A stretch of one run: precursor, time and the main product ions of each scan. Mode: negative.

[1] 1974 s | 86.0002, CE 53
(70.307;5) | (71.070;5)
(83.387;6) | (86.000;100)

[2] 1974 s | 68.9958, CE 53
(51.806;81) | (55.939;100)
(60.458;86)

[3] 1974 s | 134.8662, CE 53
(54.025;6) | (65.015;18)
(92.026;28) | (95.937;6)
(99.927;14) | (134.867;100)

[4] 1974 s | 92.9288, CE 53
(58.988;25) | (61.066;22)
(64.007;38) | (65.015;100)
(65.999;35) | (92.929;80)

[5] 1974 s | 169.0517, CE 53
(56.358;66) | (62.413;50)
(63.786;57) | (69.555;64)
(70.001;78) | (83.014;100)
(90.619;56)

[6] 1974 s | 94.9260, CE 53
(53.501;34) | (55.467;26)
(91.992;56) | (94.926;100)

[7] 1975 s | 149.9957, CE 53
(52.332;73) | (88.613;100)
(93.971;85)

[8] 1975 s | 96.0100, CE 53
(50.004;49) | (68.014;100)
(91.990;14) | (96.010;21)

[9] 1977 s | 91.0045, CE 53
(55.520;83) | (87.458;100)

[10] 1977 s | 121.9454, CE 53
(61.988;100)

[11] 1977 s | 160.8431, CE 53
(53.974;30) | (74.995;27)
(118.111;28) | (160.843;100)

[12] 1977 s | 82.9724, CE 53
(55.866;75) | (57.744;85)
(69.084;96) | (73.909;100)

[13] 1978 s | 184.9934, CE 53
(56.904;17) | (68.996;100)
(104.060;22) | (104.883;22)
(107.847;24)

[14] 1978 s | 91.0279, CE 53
(69.446;98) | (73.022;100)

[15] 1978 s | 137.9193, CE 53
(58.886;15) | (60.208;17)
(61.988;100) | (73.058;16)
(82.250;17) | (100.728;17)

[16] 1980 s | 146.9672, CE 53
(61.988;100)

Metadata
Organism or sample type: Mus musculus
Instrument: Thermo Q Exactive Orbitrap
Study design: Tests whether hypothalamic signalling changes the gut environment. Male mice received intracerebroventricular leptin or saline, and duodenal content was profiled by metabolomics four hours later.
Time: 4 h after injection
Material: duodenum intestinal content
Dose: 3 µg per mouse
Treatment: intracerebroventricular leptin
Sample: treatment group: Leptin
Project: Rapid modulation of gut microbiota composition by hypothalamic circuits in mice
